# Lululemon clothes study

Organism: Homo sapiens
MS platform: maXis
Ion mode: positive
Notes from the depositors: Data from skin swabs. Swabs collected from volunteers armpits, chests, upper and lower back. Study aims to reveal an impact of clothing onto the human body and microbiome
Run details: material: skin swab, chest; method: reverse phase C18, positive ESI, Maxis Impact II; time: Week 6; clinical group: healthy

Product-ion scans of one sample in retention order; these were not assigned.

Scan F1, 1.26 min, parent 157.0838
133.983  29
138.581  34
143.987  29
157.083  100

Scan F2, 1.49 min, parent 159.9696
84.960  28
113.959  27
116.950  21
141.963  19
143.052  15
143.994  18
159.969  100

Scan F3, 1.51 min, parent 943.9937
205.137  26
338.934  21
473.415  20
508.737  18
549.817  22
607.078  14
768.744  26
803.675  31
944.006  100

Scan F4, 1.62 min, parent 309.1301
143.064  12
175.024  11
187.038  10
196.103  13
247.939  15
274.897  8
285.066  10
286.059  7
291.175  11
309.130  100

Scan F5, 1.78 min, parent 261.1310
113.059  6
200.068  7
214.928  3
216.880  6
220.053  2
261.131  100

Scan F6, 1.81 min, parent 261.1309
113.061  14
215.057  13
243.013  7
261.131  100

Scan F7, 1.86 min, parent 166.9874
84.957  40
138.989  21
148.971  57
149.938  18
166.984  100

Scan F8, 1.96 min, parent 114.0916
113.059  20
114.069  19
114.091  100

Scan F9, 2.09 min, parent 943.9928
125.032  15
376.107  15
602.740  16
606.952  11
659.336  17
674.673  4
689.098  28
702.879  19
703.682  8
734.947  13
756.422  13
766.109  13
827.340  12
943.997  100

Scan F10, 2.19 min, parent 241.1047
144.154  4
149.945  16
181.078  21
182.014  19
184.987  19
201.056  12
219.033  16
219.053  12
223.166  14
225.107  19
241.104  100

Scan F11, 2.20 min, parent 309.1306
175.170  12
217.888  29
246.928  21
249.120  19
249.979  24
254.839  5
274.198  13
283.100  21
283.911  9
301.169  26
307.153  12
307.226  21
309.129  100

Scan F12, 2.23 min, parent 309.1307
112.985  23
128.108  17
163.029  20
193.044  20
213.154  5
224.892  25
253.924  15
260.924  18
288.124  17
290.940  20
307.090  20
307.149  24
307.268  18
309.132  100

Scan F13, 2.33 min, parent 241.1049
162.099  24
199.064  28
217.071  20
241.108  100

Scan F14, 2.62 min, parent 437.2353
129.104  20
172.052  8
173.065  12
191.109  12
202.054  15
232.982  7
253.083  16
258.136  11
270.169  13
277.160  11
309.912  15
317.045  14
317.081  10
325.009  15
329.158  9
338.092  13
342.651  16
386.399  7
387.108  13
400.449  17
400.851  15
410.332  17
428.769  18
430.804  27
435.271  11
437.235  100

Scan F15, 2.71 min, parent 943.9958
245.996  10
304.776  6
305.730  4
309.173  8
365.232  12
479.078  13
539.304  11
559.761  7
571.759  17
709.917  12
712.625  14
720.146  4
731.736  15
734.454  14
761.264  25
788.744  9
881.006  12
890.400  14
912.414  10
937.189  22
943.994  100

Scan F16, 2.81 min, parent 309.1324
143.018  6
209.155  9
222.043  5
228.162  6
241.153  9
244.019  10
263.145  9
271.083  7
276.875  7
277.054  6
277.110  5
291.107  5
293.910  8
307.145  6
307.232  3
307.281  10
309.132  100

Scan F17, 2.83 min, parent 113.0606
113.061  100
113.095  11
113.123  14

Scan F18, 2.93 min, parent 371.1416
101.057  13
252.887  8
267.127  20
307.107  9
309.674  12
310.070  12
310.112  16
310.175  8
311.110  100
311.256  12
312.120  24
313.111  24
313.209  15
315.876  11
318.863  11
331.076  6
338.854  24
338.975  21
353.077  17
355.209  19
362.979  21
369.167  14

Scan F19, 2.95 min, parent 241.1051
156.998  7
172.988  9
180.970  8
191.977  15
192.928  9
215.051  8
224.021  9
225.152  9
232.930  9
241.103  100

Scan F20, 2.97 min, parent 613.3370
115.959  13
191.084  13
244.097  13
347.816  19
362.676  10
387.773  14
423.895  26
434.830  12
454.971  14
482.222  19
530.925  21
533.746  28
538.796  26
584.837  23
610.311  13
610.916  21
613.346  100

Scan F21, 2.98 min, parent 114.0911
114.092  100
114.508  13

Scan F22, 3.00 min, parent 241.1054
111.048  20
121.032  14
170.078  19
170.993  12
221.044  14
223.130  7
241.103  100

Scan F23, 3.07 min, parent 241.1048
164.818  4
171.076  15
183.095  14
209.080  13
214.940  14
231.092  18
241.103  100

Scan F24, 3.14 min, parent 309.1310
85.063  15
176.066  15
193.157  7
196.917  11
231.053  11
232.083  8
237.926  14
263.080  10
274.982  21
277.110  8
287.013  14
287.090  12
307.150  9
307.183  9
309.130  100

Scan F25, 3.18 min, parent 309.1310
133.099  13
186.874  3
211.132  14
211.161  14
211.941  15
219.059  20
222.869  14
226.088  17
232.979  17
235.854  9
245.066  12
250.123  11
252.871  22
276.163  3
290.176  12
298.114  17
299.074  13
301.158  6
307.121  14
307.147  27
309.131  100

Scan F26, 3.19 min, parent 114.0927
89.594  10
96.081  14
114.093  100

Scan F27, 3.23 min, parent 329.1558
103.049  24
177.125  20
193.083  30
206.894  22
217.993  20
223.092  15
238.864  28
249.119  23
254.126  13
271.086  11
275.197  15
293.783  17
307.047  18
326.752  14
327.151  18
327.206  18
329.160  100

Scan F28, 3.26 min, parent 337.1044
85.026  22
171.087  21
186.180  22
205.148  15
215.057  11
233.094  16
253.067  17
272.817  11
277.000  16
293.855  31
308.381  15
323.896  22
331.014  20
335.179  18
337.104  100

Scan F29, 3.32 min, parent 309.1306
83.026  10
117.092  12
137.064  10
175.972  18
206.153  20
234.907  19
240.122  9
249.073  12
250.918  20
253.080  13
260.150  11
268.167  10
268.943  15
272.883  6
286.936  15
287.922  15
291.117  12
295.068  15
306.873  8
309.132  100

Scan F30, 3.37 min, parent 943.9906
168.063  17
251.088  24
335.223  15
464.030  5
480.396  7
482.799  13
514.986  13
526.159  18
555.130  21
595.778  12
596.171  11
694.713  16
700.298  24
719.169  20
743.793  21
756.683  11
769.976  18
772.204  12
805.703  9
818.540  8
828.782  21
882.619  17
887.366  22
888.606  14
896.782  13
904.432  13
941.047  25
943.992  100

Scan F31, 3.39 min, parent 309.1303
165.084  5
168.050  2
237.110  7
246.908  6
247.027  9
247.193  6
263.122  6
290.875  5
291.892  8
293.128  4
301.942  10
302.870  5
309.131  100

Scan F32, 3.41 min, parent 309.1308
108.046  10
137.096  6
156.009  9
156.058  7
156.086  10
163.074  8
167.047  9
170.062  9
173.048  9
173.132  10
175.132  9
183.101  6
218.025  4
220.139  11
229.071  10
237.036  9
245.115  4
255.038  12
258.853  7
275.075  10
307.144  9
309.129  100

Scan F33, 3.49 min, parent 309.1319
156.059  14
156.079  20
157.120  11
161.099  22
171.014  21
176.077  15
224.889  15
233.107  19
245.097  10
249.145  16
258.050  20
272.084  17
290.899  11
299.136  11
307.149  14
307.191  13
309.132  100

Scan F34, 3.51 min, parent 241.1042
123.111  13
129.122  20
152.059  17
155.063  8
205.006  16
210.020  23
211.952  15
213.928  17
221.922  6
223.175  11
241.105  100

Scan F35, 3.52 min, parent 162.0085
102.970  18
125.991  25
126.063  12
143.104  15
143.997  100

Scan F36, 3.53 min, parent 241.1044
95.090  14
128.952  30
133.053  22
149.063  14
194.905  16
201.013  17
220.062  8
223.125  9
225.020  15
230.923  14
241.104  100

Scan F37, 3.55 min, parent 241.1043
80.951  7
123.107  13
149.098  12
159.001  10
188.924  13
192.909  15
199.070  10
208.105  14
209.092  13
224.176  15
241.105  100

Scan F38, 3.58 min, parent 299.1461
87.046  3
116.983  14
178.997  13
236.862  10
238.877  10
240.082  17
241.037  13
247.091  6
253.182  9
254.191  10
259.091  13
276.906  16
279.913  14
297.166  12
299.146  100

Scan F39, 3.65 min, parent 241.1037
129.054  20
156.998  12
174.012  18
178.007  8
183.042  16
203.904  15
219.006  11
230.086  17
241.103  100

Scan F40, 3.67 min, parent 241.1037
157.076  18
218.962  24
219.942  27
223.051  26
230.936  24
237.102  14
241.105  100

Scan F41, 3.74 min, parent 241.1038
172.994  12
209.155  14
224.048  20
224.743  9
231.090  27
241.105  100

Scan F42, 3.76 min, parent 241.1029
143.109  19
156.998  14
203.921  20
211.130  7
221.931  25
223.080  9
223.110  10
224.063  9
224.099  16
241.104  100

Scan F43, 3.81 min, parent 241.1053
109.067  15
111.069  4
221.903  18
223.071  11
228.891  13
241.105  100

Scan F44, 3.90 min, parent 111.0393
74.977  50
88.027  76
99.012  100
100.035  67
109.038  79

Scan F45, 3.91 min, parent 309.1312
193.091  18
220.071  14
223.932  12
251.161  11
258.303  6
267.163  10
273.094  21
282.919  18
286.889  10
287.930  12
299.901  8
305.058  6
307.191  13
309.131  100

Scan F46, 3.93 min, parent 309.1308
213.003  21
251.123  19
255.867  18
270.923  14
273.124  17
273.180  14
273.885  32
294.194  16
307.146  18
309.134  100

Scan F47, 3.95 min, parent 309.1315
120.081  10
155.105  17
173.096  15
195.927  18
223.937  16
249.151  15
251.151  14
261.146  9
264.860  10
266.909  8
278.923  23
280.906  12
285.003  12
289.939  9
292.958  11
299.960  8
307.149  12
309.131  100

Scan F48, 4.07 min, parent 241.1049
87.045  4
182.108  12
223.089  13
232.050  24
241.105  100

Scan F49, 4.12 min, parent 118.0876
118.087  100
118.151  10

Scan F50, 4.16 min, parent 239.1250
144.061  24
200.940  13
205.122  13
220.997  14
221.088  10
239.124  100

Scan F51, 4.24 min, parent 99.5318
88.026  94
94.747  79
99.531  100
